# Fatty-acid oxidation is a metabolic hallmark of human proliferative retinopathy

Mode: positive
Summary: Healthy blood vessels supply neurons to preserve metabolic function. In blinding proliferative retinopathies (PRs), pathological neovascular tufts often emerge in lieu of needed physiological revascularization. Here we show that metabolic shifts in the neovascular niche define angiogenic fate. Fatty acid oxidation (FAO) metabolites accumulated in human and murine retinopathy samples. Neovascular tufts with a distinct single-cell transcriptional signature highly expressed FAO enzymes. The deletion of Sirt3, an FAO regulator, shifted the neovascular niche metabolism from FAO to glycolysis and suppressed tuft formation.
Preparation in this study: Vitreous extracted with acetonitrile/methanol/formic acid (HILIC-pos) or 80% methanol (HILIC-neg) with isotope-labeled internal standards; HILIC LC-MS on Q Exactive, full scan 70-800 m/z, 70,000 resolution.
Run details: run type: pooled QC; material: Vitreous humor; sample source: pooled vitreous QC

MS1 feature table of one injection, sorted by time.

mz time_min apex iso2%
79.018 8.88 2.7e5 -
262.166 8.89 1.1e6 -
118.065 8.90 6.6e5 -
230.891 8.90 2.3e5 -
248.901 8.90 1.2e5 -
312.944 8.90 1.1e5 -
287.889 8.90 8.9e4 -
102.034 8.91 1.2e6 -
271.917 8.91 4.0e5 -
98.512 8.91 2.0e5 -
214.095 8.91 8.8e4 -
138.055 8.92 1.5e6 -
110.020 8.92 1.9e5 -
126.990 8.94 8.2e5 -
160.037 8.95 2.0e5 -
123.092 8.96 6.8e5 -
217.108 8.96 6.0e5 -
176.011 8.96 2.5e5 -
244.015 8.97 1.1e5 -
214.096 8.97 9.1e4 -
217.108 8.98 6.5e5 -
248.150 8.98 6.3e5 -
173.081 8.98 1.0e5 -
350.893 8.99 2.2e5 -
353.221 9.00 2.6e5 -
200.069 9.01 3.1e5 -
143.082 9.01 2.1e5 -
161.115 9.01 1.5e5 -
125.021 9.01 1.4e5 -
103.039 9.01 1.3e5 -
184.095 9.02 8.1e5 -
162.348 9.02 2.9e5 -
161.880 9.02 1.7e5 -
102.092 9.02 1.5e5 -
214.085 9.02 1.1e5 -
200.973 9.02 9.4e4 -
95.049 9.02 8.6e4 -
162.119 9.03 3.4e5 -
162.105 9.03 3.3e5 -
147.077 9.03 8.4e4 -
162.121 9.03 2.4e5 -
81.521 9.03 2.1e5 -
157.046 9.03 1.1e5 -
215.090 9.03 1.0e5 -
162.117 9.04 1.1e6 -
90.526 9.04 6.6e5 -
188.128 9.04 3.9e5 -
162.120 9.04 2.0e5 -
279.192 9.04 2.0e5 -
301.174 9.05 2.5e5 -
176.128 9.05 1.5e5 -
235.166 9.07 2.5e5 -
158.041 9.07 1.5e5 -
117.466 9.07 1.2e5 -
273.122 9.07 8.5e4 -
135.081 9.08 9.0e4 -
298.878 9.09 9.7e4 -
141.001 9.10 8.7e5 -
111.039 9.13 1.1e5 -
288.923 9.14 1.9e5 -
220.935 9.14 1.6e5 -
217.108 9.16 6.7e5 -
143.997 9.16 5.5e5 -
79.021 9.17 2.1e5 -
90.977 9.17 8.3e4 -
142.098 9.18 5.7e5 -
250.178 9.18 1.0e5 -
265.178 9.20 8.5e4 -
166.087 9.21 1.9e5 -
149.024 9.22 9.6e5 -
176.123 9.22 4.6e5 -
241.032 9.22 2.7e5 9
173.081 9.22 1.0e5 -
214.085 9.22 9.5e4 -
116.071 9.23 2.7e5 -
175.114 9.24 3.4e5 -
214.085 9.24 9.4e4 -
175.122 9.25 4.3e5 -
125.108 9.25 1.1e5 -
70.065 9.26 1.6e5 -
235.057 9.26 9.2e4 -
158.093 9.27 8.3e5 -
149.024 9.27 7.7e5 -
179.091 9.27 3.5e5 -
259.072 9.27 2.3e5 -
157.109 9.27 1.9e5 -
254.093 9.27 1.3e5 -
180.075 9.27 8.9e4 -
213.066 9.27 8.0e4 -
176.116 9.28 1.2e6 -
130.098 9.28 7.7e5 -
118.065 9.28 7.0e5 -
219.083 9.28 6.8e5 -
371.214 9.28 6.7e5 -
349.231 9.28 5.6e5 -
213.075 9.28 4.6e5 -
281.054 9.28 2.0e5 -
403.151 9.28 1.5e5 -
387.178 9.28 1.4e5 -
175.383 9.28 1.1e5 -
